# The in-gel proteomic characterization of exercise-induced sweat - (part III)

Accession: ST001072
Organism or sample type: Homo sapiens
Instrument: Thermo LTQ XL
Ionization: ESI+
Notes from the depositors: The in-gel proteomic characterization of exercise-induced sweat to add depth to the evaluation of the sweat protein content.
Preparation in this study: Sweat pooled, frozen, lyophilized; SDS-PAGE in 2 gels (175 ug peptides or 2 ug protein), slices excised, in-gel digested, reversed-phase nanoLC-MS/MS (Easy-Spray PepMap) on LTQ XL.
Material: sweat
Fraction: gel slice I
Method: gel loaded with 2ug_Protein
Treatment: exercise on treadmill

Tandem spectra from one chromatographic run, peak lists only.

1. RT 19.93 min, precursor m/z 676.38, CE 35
x=258.21, h=783
x=270.02, h=704
x=276.23, h=617
x=288.15, h=375
x=389.23, h=825
x=399.06, h=373
x=502.37, h=851
x=512.31, h=652
x=530.26, h=520
x=658.60, h=999

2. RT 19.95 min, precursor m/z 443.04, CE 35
x=155.97, h=58
x=200.01, h=368
x=231.98, h=86
x=265.00, h=284
x=266.00, h=999
x=323.01, h=156
x=336.01, h=134
x=424.16, h=64
x=425.33, h=229
x=426.17, h=389

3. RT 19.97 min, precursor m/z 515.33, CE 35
x=175.13, h=503
x=225.00, h=156
x=242.13, h=441
x=257.15, h=606
x=341.23, h=195
x=480.45, h=542
x=481.40, h=559
x=496.51, h=370
x=497.42, h=722
x=498.39, h=999

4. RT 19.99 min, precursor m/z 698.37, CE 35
x=395.20, h=19
x=423.29, h=24
x=441.34, h=25
x=540.48, h=24
x=552.33, h=86
x=570.35, h=999
x=650.41, h=16
x=668.46, h=36
x=679.52, h=25
x=680.42, h=75

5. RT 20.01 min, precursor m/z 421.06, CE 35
x=178.16, h=24
x=210.04, h=999
x=307.00, h=89
x=376.89, h=12
x=386.23, h=15
x=402.33, h=65
x=403.24, h=159
x=404.06, h=352
x=410.75, h=11
x=411.64, h=35

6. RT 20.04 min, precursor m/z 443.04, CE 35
x=156.07, h=49
x=200.00, h=357
x=232.04, h=95
x=264.98, h=269
x=266.00, h=999
x=323.05, h=168
x=336.10, h=126
x=424.35, h=65
x=425.35, h=180
x=426.11, h=450

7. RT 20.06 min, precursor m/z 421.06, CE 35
x=178.02, h=18
x=209.98, h=999
x=307.01, h=69
x=322.22, h=11
x=384.87, h=14
x=402.15, h=35
x=403.23, h=182
x=404.08, h=312
x=411.41, h=16
x=412.24, h=11

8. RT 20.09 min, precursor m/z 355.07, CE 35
x=267.02, h=999
x=269.07, h=16
x=284.47, h=32
x=285.08, h=140
x=309.16, h=28
x=327.18, h=15
x=336.35, h=37
x=337.18, h=79
x=338.22, h=19
x=339.08, h=37

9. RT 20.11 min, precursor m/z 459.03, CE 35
x=231.92, h=55
x=250.16, h=77
x=280.96, h=62
x=338.96, h=107
x=352.10, h=999
x=383.06, h=226
x=401.09, h=122
x=440.37, h=51
x=441.24, h=180
x=442.09, h=129

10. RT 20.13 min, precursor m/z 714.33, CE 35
x=538.26, h=107
x=556.34, h=86
x=568.30, h=256
x=585.68, h=81
x=586.41, h=195
x=654.31, h=84
x=666.33, h=372
x=684.41, h=999
x=695.55, h=76
x=696.45, h=376

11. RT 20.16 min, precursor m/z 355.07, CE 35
x=267.02, h=999
x=269.18, h=22
x=284.94, h=190
x=309.15, h=30
x=327.20, h=16
x=336.45, h=27
x=337.17, h=74
x=338.31, h=25
x=339.16, h=34
x=345.53, h=13

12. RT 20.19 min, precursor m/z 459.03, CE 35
x=231.98, h=66
x=250.09, h=77
x=281.00, h=50
x=338.22, h=33
x=339.05, h=131
x=352.07, h=999
x=382.94, h=313
x=400.94, h=148
x=440.92, h=218
x=442.03, h=158
